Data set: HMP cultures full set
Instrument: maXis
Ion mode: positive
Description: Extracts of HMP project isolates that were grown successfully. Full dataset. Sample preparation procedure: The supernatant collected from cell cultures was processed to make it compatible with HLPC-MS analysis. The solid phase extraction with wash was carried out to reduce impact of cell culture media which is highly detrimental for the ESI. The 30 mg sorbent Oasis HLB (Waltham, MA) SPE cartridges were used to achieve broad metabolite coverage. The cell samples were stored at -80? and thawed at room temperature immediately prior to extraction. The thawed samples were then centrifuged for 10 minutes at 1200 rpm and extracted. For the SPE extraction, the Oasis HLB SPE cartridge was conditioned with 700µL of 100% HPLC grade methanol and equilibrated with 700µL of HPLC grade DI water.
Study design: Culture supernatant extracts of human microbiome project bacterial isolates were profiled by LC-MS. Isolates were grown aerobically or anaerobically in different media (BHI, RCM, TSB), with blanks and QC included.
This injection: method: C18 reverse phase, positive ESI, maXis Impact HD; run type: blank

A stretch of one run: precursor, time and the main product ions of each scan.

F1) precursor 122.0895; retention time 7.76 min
| Mass | abundance |
| ----- | ----- |
| 105.0617 | 10000 |
| 122.0885 | 1582 |
| 106.0639 | 938 |
| 103.0469 | 527 |

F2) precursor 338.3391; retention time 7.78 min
| Mass | abundance |
| ----- | ----- |
| 338.3377 | 10000 |
| 321.3078 | 3174 |
| 83.0776 | 2148 |
| 184.1584 | 1456 |
| 191.1802 | 1217 |
| 303.3054 | 1217 |
| 304.3058 | 1217 |
| 177.1582 | 1098 |
| 125.0895 | 1050 |
| 276.8704 | 1050 |
| 111.1077 | 931 |
| 85.0911 | 859 |
| 121.0952 | 859 |
| 252.2424 | 859 |
| 95.0755 | 836 |
| 322.3213 | 811 |
| 233.2255 | 787 |
| 84.0868 | 764 |
| 97.0934 | 740 |
| 109.0936 | 740 |
| 123.1068 | 740 |
| 142.1520 | 740 |

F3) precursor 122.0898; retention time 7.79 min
| Mass | abundance |
| ----- | ----- |
| 105.0618 | 10000 |
| 122.0891 | 2888 |
| 103.0453 | 1217 |
| 106.0638 | 716 |
| 80.9226 | 310 |

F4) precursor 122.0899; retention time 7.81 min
| Mass | abundance |
| ----- | ----- |
| 105.0619 | 10000 |
| 122.0902 | 3862 |
| 106.0605 | 1541 |
| 107.0062 | 692 |
| 94.0567 | 536 |
| 104.0450 | 290 |

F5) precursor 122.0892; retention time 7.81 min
| Mass | abundance |
| ----- | ----- |
| 105.0630 | 10000 |
| 122.0909 | 2166 |
| 103.0454 | 462 |
| 106.0624 | 287 |

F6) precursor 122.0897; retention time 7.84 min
| Mass | abundance |
| ----- | ----- |
| 105.0627 | 10000 |
| 122.0888 | 2247 |
| 93.0216 | 521 |
| 103.0553 | 461 |
| 79.0448 | 432 |
| 106.0740 | 417 |
| 81.0383 | 357 |
| 105.0318 | 253 |
| 106.9511 | 238 |

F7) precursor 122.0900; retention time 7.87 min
| Mass | abundance |
| ----- | ----- |
| 105.0621 | 10000 |
| 122.0903 | 2976 |
| 106.0661 | 1306 |
| 105.0331 | 380 |

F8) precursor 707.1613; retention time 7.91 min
| Mass | abundance |
| ----- | ----- |
| 707.1638 | 10000 |
| 223.0594 | 977 |
| 299.0634 | 868 |
| 285.0056 | 751 |
| 355.0688 | 559 |
| 301.0586 | 509 |
| 447.1008 | 468 |
| 373.1040 | 426 |
| 445.1144 | 351 |
| 300.0625 | 342 |
| 357.0634 | 342 |
| 228.0193 | 326 |
| 207.0282 | 300 |
| 206.8726 | 292 |
| 230.0105 | 275 |
| 299.1049 | 275 |
| 371.1017 | 275 |
| 225.0157 | 267 |
| 417.0371 | 267 |
| 89.0523 | 242 |
| 363.0839 | 242 |
| 431.0874 | 242 |

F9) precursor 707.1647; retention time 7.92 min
| Mass | abundance |
| ----- | ----- |
| 707.1654 | 10000 |
| 225.0399 | 506 |
| 227.0359 | 463 |
| 357.0643 | 425 |
| 223.0594 | 404 |
| 431.0816 | 391 |
| 297.0804 | 370 |
| 355.0658 | 336 |
| 299.0646 | 298 |
| 300.0548 | 268 |
| 371.1023 | 264 |
| 372.0924 | 251 |
| 226.0410 | 217 |
| 284.9994 | 213 |
| 373.0916 | 213 |
| 432.0905 | 213 |
| 446.1227 | 195 |
| 223.0841 | 191 |
| 361.0241 | 191 |
| 82.9361 | 183 |
| 270.9733 | 166 |
| 167.0570 | 161 |

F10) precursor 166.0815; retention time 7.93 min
| Mass | abundance |
| ----- | ----- |
| 120.0733 | 10000 |
| 103.0460 | 1489 |
| 94.0597 | 1003 |
| 146.9329 | 881 |
| 121.0544 | 669 |
| 139.1160 | 669 |
| 108.0454 | 547 |

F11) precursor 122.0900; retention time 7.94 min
| Mass | abundance |
| ----- | ----- |
| 105.0613 | 10000 |
| 79.0478 | 785 |
| 103.0443 | 756 |
| 106.0644 | 727 |
| 75.9385 | 494 |

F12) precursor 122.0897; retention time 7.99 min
| Mass | abundance |
| ----- | ----- |
| 105.0622 | 10000 |
| 122.0899 | 2742 |
| 79.0437 | 1086 |
| 77.0316 | 1000 |
| 105.0376 | 829 |
| 105.0952 | 829 |
| 106.0637 | 657 |
| 98.9289 | 486 |
